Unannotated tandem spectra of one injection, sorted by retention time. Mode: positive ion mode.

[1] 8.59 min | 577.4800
559.493   999
541.457   450
523.467   87
375.330   73
558.666   63
433.359   61
560.200   43
435.321   41
513.498   41
279.195   34
357.348   34
391.385   29
568.898   27
419.324   26
289.253   25
447.380   22
401.294   20

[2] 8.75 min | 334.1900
317.137   999
316.269   636
169.108   350
215.197   328
97.058   327
299.196   326
157.031   277
171.116   267
113.123   229
99.035   228
115.132   206
167.091   165
109.133   146
274.265   118
149.034   112
123.129   104
141.096   92
111.152   91
151.130   72
165.201   68
187.159   65
290.074   60
176.229   57
298.105   57
292.295   56
276.329   54
271.306   52
138.997   51
73.090   50
177.110   50
258.215   49
229.276   49
278.345   49
288.189   48
216.111   48
194.005   47

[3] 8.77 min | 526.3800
508.391   999
184.043   916
507.383   495
185.034   340
186.061   209
509.394   82
526.375   74
506.522   51
283.251   31

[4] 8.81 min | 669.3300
613.272   999
669.334   738
369.184   653
557.209   383
313.121   154
181.027   64
283.111   62
245.095   39
339.174   23
383.200   22
501.146   20

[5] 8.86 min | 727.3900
669.419   999
709.565   748
597.370   670
667.569   408
483.271   406
539.173   372
453.220   348
295.173   336
395.315   301
629.502   289
253.231   281
425.316   276
511.317   251
311.219   246
595.293   244
267.185   238
381.263   237
611.296   233
481.331   229
708.649   228
423.314   228
555.080   225
365.221   223
479.319   215
581.471   214
309.190   208
337.268   207
351.341   207
691.446   203
653.531   203
467.285   202
523.347   201
666.765   198
409.328   195
638.721   195
383.366   194

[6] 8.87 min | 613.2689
313.121   999
557.208   675
369.184   276
613.271   253
283.110   126
181.027   90
245.095   85
501.145   81
227.048   61
189.032   57
297.126   30
257.058   27
327.137   27
239.048   24
175.016   23
241.063   20

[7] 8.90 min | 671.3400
615.277   999
614.273   310
370.187   306
371.189   245
559.213   231
369.184   229
558.211   141
314.124   60
313.121   51
181.027   42
283.107   29
578.336   22
575.174   21
524.383   20

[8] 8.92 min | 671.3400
614.395   999
615.338   697
613.406   143
370.226   62
593.436   60
653.542   58
558.266   57
369.211   46
559.282   41
575.438   30
654.548   29
639.322   28
371.225   22

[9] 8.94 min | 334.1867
317.196   999
316.279   573
215.189   265
101.119   244
171.157   237
113.044   219
299.255   210
169.147   205
157.132   204
115.085   190
99.095   142
271.151   139
149.189   132
123.147   115
167.141   90
131.111   82
155.102   72
141.160   71
257.184   71
274.223   70
204.210   64
256.201   60
203.186   53
267.210   50
315.367   48
288.240   48
95.013   44
121.155   42
187.109   41
223.167   39
236.071   39
93.130   38
165.161   38
293.123   37
326.184   36
227.178   35

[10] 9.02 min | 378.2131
361.191   999
360.373   952
99.093   450
113.049   438
115.132   433
97.130   412
157.150   306
248.247   296
318.127   292
343.317   276
123.112   229
141.161   198
111.136   193
109.131   169
301.273   124
179.190   122
231.162   115
342.408   113
195.045   112
191.200   111
322.300   108
304.339   97
139.163   89
247.308   87
276.287   84
290.228   84
167.137   82
124.097   81
334.138   74
142.102   73
171.193   73
255.237   70
169.041   69
315.288   66
333.323   66
220.227   65

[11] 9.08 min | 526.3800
507.473   999
508.396   260
184.095   224
185.093   62

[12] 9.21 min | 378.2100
361.167   999
360.244   899
99.038   467
157.058   428
115.120   386
113.032   384
97.109   373
123.123   298
141.049   297
111.087   277
101.140   258
248.140   232
290.248   221
318.154   221
359.194   216
177.126   159
343.245   155
95.132   144
142.115   127
262.217   119
159.077   115
231.153   102
327.138   99
171.188   98
196.075   96
195.117   92
190.173   90
332.348   89
302.313   87
137.102   79
221.203   78
125.098   77
109.109   74
143.128   74
133.168   73
227.146   73

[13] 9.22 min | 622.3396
562.362   999
604.464   177
563.311   160
503.242   117
506.385   108
605.474   83
603.583   52
481.425   45
613.172   43
587.470   37
519.314   26
459.257   25
548.349   21
184.115   20

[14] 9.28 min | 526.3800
508.389   999
507.424   400
184.073   219
509.359   98
185.058   95
506.361   53
186.042   46

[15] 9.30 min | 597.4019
219.165   999
580.379   136
579.610   110
524.269   39
578.368   25
203.090   20

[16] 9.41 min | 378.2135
361.276   999
360.295   909
157.185   545
99.124   521
115.097   422
359.332   349
318.251   338
113.088   334
343.293   300
248.279   281
123.140   262
141.181   259
111.102   210
101.137   191
155.168   166
159.133   166
333.411   123
319.172   121
195.207   109
290.231   104
289.210   98
220.228   95
142.183   93
327.275   92
315.259   90
171.177   86
320.200   84
125.066   79
231.231   79
137.137   77
235.242   69
332.298   66
243.206   63
264.138   63
260.746   61
183.178   61

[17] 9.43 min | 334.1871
317.265   999
316.365   555
215.177   250
115.069   246
101.013   245
171.126   237
113.129   226
157.089   210
299.175   153
149.057   150
99.033   144
155.156   137
271.197   130
169.157   125
274.245   115
131.174   113
111.132   102
256.984   95
109.035   89
276.218   84
278.282   75
289.198   71
139.135   68
275.105   66
187.100   58
141.096   56
204.252   54
292.303   51
193.186   47
217.266   43
123.118   42
159.089   41
194.206   41
229.168   39
125.155   39
145.102   39

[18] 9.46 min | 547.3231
529.443   999
487.255   517
530.342   383
528.572   269
417.270   186
459.255   155
488.352   137
489.402   109
503.248   88
511.413   81
433.263   69
512.325   69
501.535   57
389.380   56
485.568   54
515.311   49
538.159   48
447.350   47
435.378   45
415.269   43
309.261   43
405.340   42
473.396   40
377.053   40
471.259   40
510.561   39
345.132   39
374.281   39
285.244   39
465.180   38
493.559   37
267.172   35
361.024   34
283.078   33
427.187   31
470.260   30

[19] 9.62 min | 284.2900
266.257   999
248.270   659
227.232   35
164.182   30
267.227   30
213.197   30
199.210   30
178.200   27
185.199   26
150.142   26
114.114   23
171.163   22
157.175   20

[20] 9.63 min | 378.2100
360.344   999
361.262   863
157.143   462
99.115   441
359.371   306
115.143   295
97.045   279
141.011   278
318.129   229
101.131   191
113.086   189
111.050   178
343.220   174
320.258   174
123.069   170
248.181   146
342.239   141
95.033   140
194.993   134
142.113   121
287.263   104
159.115   103
327.231   103
231.157   87
316.680   86
189.202   86
85.086   85
233.249   78
319.312   74
171.154   72
137.181   69
191.182   66
127.145   62
293.180   62
135.093   61
93.114   61

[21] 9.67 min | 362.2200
345.213   999
344.407   408
113.077   200
99.051   161
327.232   142
101.101   141
157.002   138
123.146   130
343.305   109
141.164   90
260.140   85
115.036   75
302.251   74
285.197   72
111.127   61
127.117   55
151.158   55
317.203   54
270.906   49
326.308   46
109.097   45
215.224   43
232.113   41
263.316   40
243.299   39
255.244   36
304.222   35
257.189   33
311.298   31
299.230   30
288.184   29
303.195   28
316.263   28
189.212   28
181.092   28
167.128   27

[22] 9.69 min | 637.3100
581.315   999
356.232   535
393.076   293
355.218   120
525.224   119
619.470   91
337.069   83
577.316   83
184.079   65
469.248   57
507.323   52
449.352   43
413.155   41
363.301   40
357.352   34
549.347   34
628.884   33
523.384   32
579.391   32
307.055   28

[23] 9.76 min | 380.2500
380.248   999
321.211   418
320.227   233
338.238   112
339.222   51
98.975   21
320.158   15
362.208   12
324.232   10

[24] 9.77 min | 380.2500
321.233   999
362.191   608
320.213   371
339.198   333
363.213   230
322.271   108
292.289   83
264.301   80
338.279   60
268.272   55
344.390   45
345.179   38
280.267   31
324.358   29
293.355   28
266.168   26
178.158   25
250.218   24
99.125   24
306.231   23
101.123   23
109.116   21
169.103   20

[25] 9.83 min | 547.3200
529.437   999
528.574   417
530.426   337
487.299   279
417.378   162
511.386   128
489.391   124
459.384   105
512.348   97
447.429   71
501.504   66
433.388   63
321.283   62
485.429   62
416.469   51
503.473   49
473.193   48
471.405   45
267.182   43
502.586   43
341.176   41
255.199   41
419.328   41
387.222   39
343.265   38
273.270   38
303.225   37
470.282   37
359.243   37
389.280   37
386.429   37
331.227   37
431.210   37
304.356   36
435.229   35
510.619   34

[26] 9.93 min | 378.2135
360.311   999
361.209   980
99.055   577
157.120   475
97.012   349
248.269   337
141.043   275
123.135   258
318.248   256
113.003   251
343.238   244
359.295   233
319.278   162
137.142   157
139.146   113
301.208   105
165.074   99
332.298   98
290.268   94
85.119   91
109.096   88
142.143   87
336.370   80
311.098   78
169.169   75
327.272   75
316.226   74
289.268   73
231.221   73
342.332   73
177.173   71
175.180   70
203.148   70
131.111   70
196.244   66
179.154   66

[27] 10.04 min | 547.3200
529.431   999
530.435   468
528.492   353
487.284   228
417.217   165
512.306   148
511.482   142
503.249   129
489.236   110
459.381   90
473.310   68
515.350   64
447.437   63
361.221   62
471.403   61
357.214   60
501.413   59
488.303   58
359.164   55
374.274   53
443.350   52
321.205   50
539.046   49
419.479   48
322.270   46
403.293   46
303.158   46
362.269   45
431.337   42
433.417   42
415.297   40
470.306   40
317.242   40
323.184   38
285.253   38
475.233   37

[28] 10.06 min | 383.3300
365.251   999
323.143   278
253.113   261
295.168   198
337.315   138
123.099   121
347.230   117
137.077   107
223.070   93
309.138   87
163.152   84
325.266   81
281.225   80
247.289   76
209.148   75
267.186   74
179.065   71
283.118   70
195.172   69
237.160   68
251.226   64
211.122   62
239.168   62
157.144   60
225.102   59
181.083   58
197.056   55
311.251   52
269.192   51
193.144   50
279.170   43
109.101   43
183.172   42
165.153   42
121.063   42
341.199   42

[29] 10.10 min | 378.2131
360.245   999
361.285   961
99.096   549
157.050   376
97.020   354
115.097   353
123.079   293
318.118   290
140.998   252
248.216   236
359.246   226
111.050   207
101.122   201
343.220   200
332.010   126
290.113   123
137.094   99
125.137   95
195.120   94
85.086   90
142.130   89
342.357   84
171.110   78
336.409   73
138.953   64
320.280   63
215.252   62
319.338   61
231.170   59
327.088   59
109.031   55
219.171   54
332.988   54
95.088   53
223.198   52
185.085   49

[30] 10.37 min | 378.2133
361.219   999
360.284   919
99.056   529
157.069   502
115.079   391
97.083   367
113.004   312
343.079   312
318.189   259
248.192   251
123.149   249
111.148   246
141.123   245
315.373   146
155.136   128
137.090   114
319.106   111
159.144   110
195.193   106
171.116   99
93.104   98
85.120   97
139.077   96
231.240   96
317.301   84
192.213   84
290.072   82
125.139   80
301.319   76
334.398   74
197.250   70
332.256   68
180.216   66
149.139   64
314.181   64
293.221   63

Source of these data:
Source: Homo sapiens
Acquired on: LTQ Velos ETD
Sample: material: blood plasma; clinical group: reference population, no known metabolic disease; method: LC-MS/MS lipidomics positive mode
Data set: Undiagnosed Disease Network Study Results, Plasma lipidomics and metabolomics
